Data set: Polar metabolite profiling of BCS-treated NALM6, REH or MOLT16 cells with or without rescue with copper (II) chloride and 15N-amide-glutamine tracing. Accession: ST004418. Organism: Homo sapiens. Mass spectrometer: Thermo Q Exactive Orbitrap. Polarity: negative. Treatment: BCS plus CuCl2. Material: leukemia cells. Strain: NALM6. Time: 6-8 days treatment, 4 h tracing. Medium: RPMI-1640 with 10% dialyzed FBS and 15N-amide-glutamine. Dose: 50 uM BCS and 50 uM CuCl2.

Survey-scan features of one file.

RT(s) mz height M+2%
395 257.869 4.1e5 -
395 84.333 3.4e5 -
395 111.996 2.9e5 -
395 307.131 2.4e5 -
395 235.978 2.4e5 -
395 88.107 2.0e5 -
395 323.062 1.5e5 -
395 309.994 1.5e5 -
395 608.975 1.3e5 -
395 260.970 1.3e5 -
395 337.022 1.2e5 -
397 395.168 9.4e5 -
397 584.977 5.8e5 -
397 258.089 3.8e5 -
397 214.010 3.0e5 -
397 294.994 2.7e5 -
397 233.156 2.4e5 -
397 152.037 2.4e5 -
397 588.992 2.4e5 -
397 170.021 2.3e5 -
400 178.993 4.8e5 -
400 171.140 2.5e5 -
400 258.023 2.0e5 -
400 432.921 2.0e5 -
401 153.993 6.3e5 -
401 75.009 3.7e5 -
401 91.030 2.7e5 -
403 226.997 2.6e5 -
403 90.028 1.4e5 -
404 99.009 1.9e6 -
404 395.023 2.1e5 -
404 229.978 2.0e5 -
404 87.045 1.7e5 -
404 366.971 1.3e5 -
406 395.173 1.0e6 -
406 394.751 5.1e5 -
406 87.997 2.7e5 -
406 97.041 1.8e5 -
406 73.030 1.6e5 -
406 277.018 1.5e5 -
406 373.022 1.3e5 -
406 156.003 1.2e5 -
407 394.758 5.3e5 -
407 84.333 2.3e5 -
407 137.037 1.9e5 -
408 426.938 2.0e6 -
408 416.948 1.9e6 7
408 365.995 1.0e6 -
408 274.001 1.0e6 -
408 289.038 8.1e5 -
408 395.946 7.0e5 -
408 394.764 6.5e5 -
408 395.940 6.0e5 -
408 304.978 4.9e5 -
408 366.987 4.4e5 -
408 372.958 4.3e5 -
408 257.964 4.2e5 -
408 274.981 4.1e5 -
408 307.004 4.0e5 -
408 277.976 3.4e5 -
408 394.908 3.3e5 -
408 396.935 3.2e5 -
408 257.875 3.2e5 -
408 307.001 3.1e5 -
408 428.933 2.7e5 -
408 395.048 2.5e5 -
408 277.944 2.4e5 -
408 394.877 2.2e5 -
408 363.038 2.1e5 -
408 396.176 1.8e5 -
408 343.969 1.4e5 -
408 392.038 1.4e5 -
409 99.009 1.7e6 -
409 112.990 1.2e6 -
409 106.997 4.2e5 -
409 137.106 2.2e5 -
409 199.019 1.2e5 -
410 87.009 7.0e5 -
410 132.058 3.2e5 -
410 150.003 1.8e5 -
410 212.985 1.7e5 -
410 120.058 1.7e5 -
410 139.999 1.6e5 -
410 161.037 1.5e5 -
410 135.022 1.4e5 -
410 235.035 1.2e5 -
411 246.019 1.9e5 -
412 316.040 4.4e5 -
412 129.057 2.2e5 -
412 107.992 1.4e5 -
412 472.943 1.3e5 -
413 395.168 5.3e5 -
413 246.024 4.8e5 -
413 458.903 2.2e5 -
413 277.019 2.0e5 -
413 153.993 3.3e5 -
415 137.026 1.7e5 -
415 214.010 1.5e5 -
415 432.921 1.3e5 -
416 187.023 4.4e5 -
416 218.029 1.2e5 -
418 75.009 5.0e5 -
418 257.970 1.4e5 -
419 136.042 6.3e5 -
419 834.903 1.7e5 -
420 177.042 9.1e5 -
420 143.109 5.5e5 -
420 424.580 1.8e5 -
420 157.088 1.3e5 -
422 245.016 2.1e6 -
422 726.994 1.8e6 -
422 555.021 1.5e6 -
422 217.021 1.2e6 -
422 349.014 2.9e5 -
422 226.997 2.9e5 -
422 101.061 2.2e5 -
422 84.333 1.9e5 -
422 261.011 1.8e5 -
422 585.981 1.5e5 -
422 154.982 1.4e5 -
422 108.005 1.3e5 -
422 288.918 1.2e5 -
422 460.901 1.2e5 -
423 537.010 7.5e5 -
423 553.005 5.1e5 -
423 780.948 4.1e5 -
423 608.975 1.7e5 -
423 802.930 1.7e5 -
423 577.003 1.2e5 -
425 75.009 7.6e5 -
425 129.094 2.2e5 -
425 144.003 1.5e5 -
428 116.073 9.7e5 -
428 112.990 8.1e5 -
428 82.041 1.3e5 -
429 350.976 1.2e6 -
429 273.977 4.5e5 -
429 409.044 3.6e5 -
429 260.981 2.5e5 -
429 231.990 2.0e5 -
429 233.982 1.8e5 -
429 230.991 1.7e5 -
429 257.968 1.7e5 -
429 242.982 1.4e5 -
429 395.941 1.2e5 -
431 384.975 4.0e5 -
432 355.053 1.8e6 2
432 122.087 8.1e5 -
432 201.027 5.7e5 -
432 337.042 5.5e5 -
432 141.018 2.4e5 -
432 100.004 1.6e5 -
432 527.026 1.2e5 -
434 384.962 1.6e5 -
434 121.031 7.5e5 -
434 383.969 3.1e5 -
434 261.043 2.9e5 -
434 115.061 2.8e5 -
434 189.005 2.6e5 -
434 307.048 2.0e5 -
435 323.063 1.3e6 -
435 134.051 5.7e5 -
435 728.992 5.2e5 -
435 335.044 3.7e5 -
435 236.006 1.6e5 -
435 153.992 1.6e5 -
435 750.974 1.3e5 -
437 121.001 2.1e6 -
437 124.000 2.0e6 4
437 382.966 2.0e6 -
437 247.027 1.9e6 -
437 363.038 1.8e6 -
437 165.998 1.7e6 -
437 158.016 1.7e6 -
437 119.037 1.6e6 -
437 335.063 1.4e6 -
437 87.009 1.3e6 -
437 207.052 1.2e6 -
437 275.041 7.5e5 -
437 288.976 7.2e5 -
437 140.001 7.0e5 -
437 120.071 6.9e5 -
437 254.016 6.9e5 -
437 217.036 6.7e5 -
437 378.988 6.0e5 -
437 730.990 5.8e5 -
437 203.021 5.1e5 -
437 246.031 5.1e5 -
437 333.047 5.0e5 -
437 557.018 4.9e5 -
437 142.016 4.7e5 -
437 362.042 4.5e5 -
437 235.047 4.3e5 -
437 291.036 4.2e5 14
437 249.062 4.2e5 -
437 116.037 3.7e5 -
437 115.042 3.6e5 -
437 291.009 3.6e5 -
437 247.047 3.6e5 -
437 193.036 3.6e5 -
